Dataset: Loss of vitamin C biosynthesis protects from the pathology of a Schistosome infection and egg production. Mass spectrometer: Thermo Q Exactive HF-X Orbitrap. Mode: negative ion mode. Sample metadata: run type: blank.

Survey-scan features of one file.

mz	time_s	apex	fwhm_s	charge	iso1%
251.902	66	1.8e6	10	-	-
365.343	66	1.5e6	14	-	-
71.068	66	1.1e6	9	-	-
258.630	68	1.6e6	10	-	-
77.812	68	1.4e6	11	-	-
100.362	68	1.3e6	14	-	-
300.491	69	1.9e6	14	-	-
685.432	69	1.8e6	10	-	-
483.442	69	1.8e6	8	-	-
353.216	69	1.7e6	8	-	-
77.824	69	1.5e6	11	-	-
77.881	69	1.4e6	10	-	-
218.986	69	1.2e6	10	-	-
281.212	70	1.4e6	7	-	-
80.348	70	1.2e6	8	-	-
164.084	71	1.6e6	11	-	-
301.166	71	1.4e6	10	-	-
299.223	72	1.7e6	6	-	-
281.176	72	1.7e6	7	-	-
117.019	72	1.7e6	14	-	-
369.301	73	1.5e6	10	-	-
262.145	74	1.8e6	6	-	-
195.103	74	1.7e6	9	-	-
205.214	74	1.1e6	8	-	-
287.186	76	1.8e6	12	-	-
271.119	76	1.6e6	7	-	-
96.970	76	1.5e6	7	-	-
231.160	76	1.4e6	6	-	-
435.957	76	1.3e6	6	-	-
327.254	77	1.8e6	6	-	-
259.119	77	1.8e6	5	-	-
285.135	77	1.8e6	8	-	-
123.902	77	1.7e6	3	-	-
139.076	77	1.5e6	8	-	-
317.161	77	1.3e6	6	-	-
226.182	77	1.2e6	5	-	-
165.092	77	1.2e6	5	-	-
221.118	77	9.4e5	5	-	-
235.098	77	8.4e5	7	-	-
250.145	77	7.9e5	18	-	-
111.081	78	1.7e6	10	-	-
194.082	78	1.5e6	8	-	-
209.082	78	1.5e6	8	-	-
217.145	78	1.4e6	7	-	-
167.108	78	1.2e6	5	-	-
141.056	78	1.2e6	6	-	-
337.236	78	1.0e6	7	-	-
183.066	78	9.9e5	7	-	-
191.072	78	9.7e5	5	-	-
217.108	79	1.8e6	8	-	-
107.050	79	1.6e6	6	-	-
203.093	79	1.6e6	3	-	-
580.362	79	1.5e6	5	-	-
228.161	79	1.4e6	3	-	-
480.309	79	1.4e6	3	-	-
146.025	79	1.1e6	7	-	-
125.061	79	1.1e6	5	-	-
111.045	79	1.0e6	11	-	-
217.119	79	7.3e5	5	-	-
113.024	80	9.6e5	7	-	-
193.050	80	8.8e5	5	-	-
255.221	80	6.0e5	9	-	-
247.119	80	4.2e5	5	-	-
169.098	81	1.7e6	10	-	-
255.250	81	3.5e5	6	-	-
142.051	82	3.5e5	33	-	-
300.493	82	2.0e5	8	-	-
284.357	82	1.8e5	48	-	-
102.056	83	4.2e5	7	-	-
389.291	83	2.9e5	7	-	-
196.065	83	2.4e5	22	-	-
125.024	83	2.3e5	18	-	-
300.939	83	2.0e5	9	-	-
86.025	83	2.0e5	32	-	-
71.014	85	2.9e5	7	-	-
326.315	85	2.2e5	7	-	-
167.108	85	1.3e5	11	-	-
129.058	86	5.8e5	10	-	-
84.991	86	1.7e5	23	-	-
365.343	86	1.4e5	25	-	-
201.025	87	3.5e5	9	-	-
191.056	87	2.7e5	26	-	-
95.050	87	1.7e5	10	-	-
315.064	87	1.3e5	18	-	-
94.030	88	3.3e5	8	-	-
187.064	88	2.4e5	5	-	-
105.019	88	1.8e5	7	-	-
95.025	88	1.6e5	7	-	-
211.061	88	1.4e5	16	-	-
112.040	88	1.3e5	17	-	-
74.025	89	4.5e5	24	-	-
135.035	89	1.9e5	22	-	-
239.165	89	1.1e5	14	-	-
98.025	90	6.8e5	38	-	-
174.827	90	2.0e5	22	-	-
262.955	90	2.0e5	15	-	-
152.035	90	1.4e5	11	-	-
144.075	90	1.4e5	24	-	-
141.048	90	1.1e5	21	-	-
122.025	91	3.9e5	36	-	-
